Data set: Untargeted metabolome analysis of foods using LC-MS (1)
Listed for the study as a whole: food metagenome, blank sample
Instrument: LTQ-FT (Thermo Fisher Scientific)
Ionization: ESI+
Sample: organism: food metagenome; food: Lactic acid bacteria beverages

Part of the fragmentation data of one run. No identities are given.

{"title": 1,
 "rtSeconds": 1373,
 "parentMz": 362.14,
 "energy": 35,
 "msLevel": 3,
 "peakList": [[201.5846,392],[248.3065,1000],[263.3968,231],[272.3528,249],[281.1691,281],[282.8259,368],[344.0503,711]]}

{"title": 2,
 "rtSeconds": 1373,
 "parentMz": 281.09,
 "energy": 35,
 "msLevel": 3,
 "peakList": [[191.1996,401],[200.0378,597],[248.2329,465],[272.0659,1000]]}

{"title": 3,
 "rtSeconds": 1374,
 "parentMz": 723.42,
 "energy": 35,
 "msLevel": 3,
 "peakList": [[370.3891,79],[417.4958,165],[429.5001,528],[446.2294,138],[466.4039,41],[495.6623,118],[497.4446,57],[507.2760,256],[525.3571,416],[526.6108,178],[561.4064,432],[593.4910,59],[610.5328,84],[679.1324,118],[705.5178,1000],[706.3939,53]]}

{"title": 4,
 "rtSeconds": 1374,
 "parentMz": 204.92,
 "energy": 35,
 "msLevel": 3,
 "peakList": [[118.9287,599],[176.8989,1000],[187.0687,191]]}

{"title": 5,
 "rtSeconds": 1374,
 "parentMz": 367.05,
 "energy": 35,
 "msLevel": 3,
 "peakList": [[124.8204,58],[259.1451,70],[277.1126,56],[288.8020,66],[300.8834,104],[320.9449,111],[336.8575,139],[349.1420,1000]]}

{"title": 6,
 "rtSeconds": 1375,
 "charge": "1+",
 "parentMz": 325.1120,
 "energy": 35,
 "peakList": [[144.9480,109],[162.9628,97],[240.9089,44],[246.9601,58],[253.1855,60],[257.8943,60],[258.7935,156],[268.1879,436],[269.2438,465],[271.1356,144],[288.9750,1000],[307.0397,233]]}

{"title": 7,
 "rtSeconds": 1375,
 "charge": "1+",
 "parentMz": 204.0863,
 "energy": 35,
 "peakList": [[95.9330,123],[113.9733,539],[125.9714,379],[126.9784,64],[137.9304,272],[143.9471,622],[144.9792,110],[149.9791,71],[155.9829,234],[167.9359,1000],[185.9829,612],[186.9014,78]]}

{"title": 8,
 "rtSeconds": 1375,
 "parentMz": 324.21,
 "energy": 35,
 "peakList": [[268.2084,1000]]}

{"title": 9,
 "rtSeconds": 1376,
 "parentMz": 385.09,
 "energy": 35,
 "peakList": [[259.0984,59],[265.0565,50],[277.0124,221],[295.0237,505],[306.6990,122],[325.0854,483],[337.0006,92],[347.9733,79],[349.0763,599],[366.2847,88],[367.0623,1000],[369.1133,95]]}

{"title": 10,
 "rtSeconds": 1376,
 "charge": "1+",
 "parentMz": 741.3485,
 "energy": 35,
 "peakList": [[357.0430,74],[357.9462,58],[417.4363,71],[459.5439,266],[460.4472,50],[479.7368,56],[526.5710,178],[543.9825,86],[580.5005,152],[611.5284,110],[634.9722,138],[647.4674,99],[692.2553,75],[705.6495,74],[706.5377,146],[707.2813,89],[723.3228,199],[724.4737,1000]]}

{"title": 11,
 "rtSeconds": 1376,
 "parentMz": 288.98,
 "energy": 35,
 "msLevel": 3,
 "peakList": [[185.1035,165],[194.7827,269],[197.1415,126],[202.9522,274],[210.9898,286],[215.0629,261],[216.9259,565],[224.9821,172],[244.9687,244],[252.4711,427],[253.1472,1000],[271.1092,621]]}

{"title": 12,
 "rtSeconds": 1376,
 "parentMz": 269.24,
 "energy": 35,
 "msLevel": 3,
 "peakList": [[212.1237,387],[213.0202,1000],[253.4777,110]]}

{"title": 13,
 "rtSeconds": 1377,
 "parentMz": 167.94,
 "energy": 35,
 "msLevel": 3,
 "peakList": [[96.0144,72],[109.9333,1000],[121.8614,89],[125.9511,795],[126.9240,133],[137.9342,188],[149.9251,468]]}

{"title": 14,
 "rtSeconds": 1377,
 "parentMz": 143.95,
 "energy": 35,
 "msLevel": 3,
 "peakList": [[125.9374,1000]]}

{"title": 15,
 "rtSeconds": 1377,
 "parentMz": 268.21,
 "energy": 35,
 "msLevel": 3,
 "peakList": [[212.0744,1000],[252.1618,77]]}

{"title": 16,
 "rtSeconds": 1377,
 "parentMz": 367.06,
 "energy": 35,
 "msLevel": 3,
 "peakList": [[276.5471,100],[277.1506,113],[300.9410,62],[307.0399,41],[313.4158,42],[318.9880,86],[331.0981,97],[337.0909,196],[349.0681,1000]]}

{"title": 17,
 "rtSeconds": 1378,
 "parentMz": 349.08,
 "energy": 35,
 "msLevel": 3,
 "peakList": [[259.0193,114],[270.9697,741],[275.0270,537],[283.1528,804],[289.1289,421],[300.8423,195],[303.5225,617],[319.0836,967],[331.0249,1000],[341.4839,225]]}

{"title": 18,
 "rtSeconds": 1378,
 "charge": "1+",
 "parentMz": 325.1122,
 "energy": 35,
 "peakList": [[144.9249,47],[163.0292,76],[212.2075,43],[252.9085,50],[259.0179,61],[268.1767,1000],[269.2495,370],[270.9898,146],[288.8295,568],[307.0929,203]]}

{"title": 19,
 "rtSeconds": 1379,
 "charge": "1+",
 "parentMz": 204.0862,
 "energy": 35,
 "peakList": [[95.8739,107],[113.9079,568],[125.9218,429],[126.8898,69],[138.0189,269],[143.9355,569],[144.9814,105],[150.0837,64],[156.0109,235],[162.1761,47],[167.9882,1000],[185.9861,594],[187.0455,76]]}

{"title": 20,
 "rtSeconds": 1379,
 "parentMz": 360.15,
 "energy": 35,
 "peakList": [[130.1378,55],[212.9530,71],[259.2609,71],[277.0553,74],[289.1904,175],[307.0140,59],[324.2762,656],[325.0918,1000],[342.1068,345],[342.9287,944]]}

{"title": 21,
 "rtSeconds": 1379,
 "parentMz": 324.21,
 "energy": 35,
 "peakList": [[268.2148,1000]]}

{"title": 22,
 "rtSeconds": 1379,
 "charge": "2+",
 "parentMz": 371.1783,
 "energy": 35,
 "peakList": [[248.2734,391],[263.0690,85],[271.8961,123],[281.0392,654],[281.7490,178],[326.0662,73],[337.4531,176],[338.2151,54],[353.2927,309],[362.2744,1000],[363.2826,213],[446.1906,118],[448.4487,43],[450.4335,69],[495.2912,94],[543.4467,103],[561.5312,72],[716.5854,54]]}

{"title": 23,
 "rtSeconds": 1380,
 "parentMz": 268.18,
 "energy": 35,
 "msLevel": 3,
 "peakList": [[212.1367,1000]]}

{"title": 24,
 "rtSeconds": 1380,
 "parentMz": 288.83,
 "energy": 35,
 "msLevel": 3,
 "peakList": [[110.8244,213],[123.1452,148],[133.1893,442],[145.1089,164],[161.0230,347],[163.1296,290],[172.9832,474],[195.3900,529],[241.2096,912],[243.4462,457],[253.1467,1000],[271.2307,966]]}

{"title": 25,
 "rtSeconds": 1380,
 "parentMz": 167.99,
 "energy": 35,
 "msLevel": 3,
 "peakList": [[108.8014,139],[109.9576,1000],[122.1176,276],[125.9974,816],[126.9608,78],[138.0762,139],[139.6530,54],[150.0731,632]]}

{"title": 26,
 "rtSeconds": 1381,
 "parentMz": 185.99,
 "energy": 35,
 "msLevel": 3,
 "peakList": [[110.1946,67],[126.0327,511],[150.0057,49],[156.0409,115],[168.0840,1000]]}

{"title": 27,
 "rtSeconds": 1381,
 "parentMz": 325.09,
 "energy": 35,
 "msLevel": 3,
 "peakList": [[98.0334,90],[185.6769,361],[247.1693,903],[265.1243,597],[288.9347,1000]]}

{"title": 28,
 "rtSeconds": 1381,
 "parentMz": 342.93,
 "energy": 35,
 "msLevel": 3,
 "peakList": [[163.0956,455],[324.0676,1000]]}

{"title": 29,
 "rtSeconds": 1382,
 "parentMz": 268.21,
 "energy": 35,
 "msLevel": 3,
 "peakList": [[212.0354,1000],[252.1243,72]]}

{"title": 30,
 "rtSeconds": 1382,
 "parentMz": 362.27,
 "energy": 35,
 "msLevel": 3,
 "peakList": [[248.1505,1000],[263.0547,329],[270.5144,164],[272.0534,93],[281.2486,483],[344.2448,220],[347.1736,625],[353.7844,344],[354.6697,65]]}
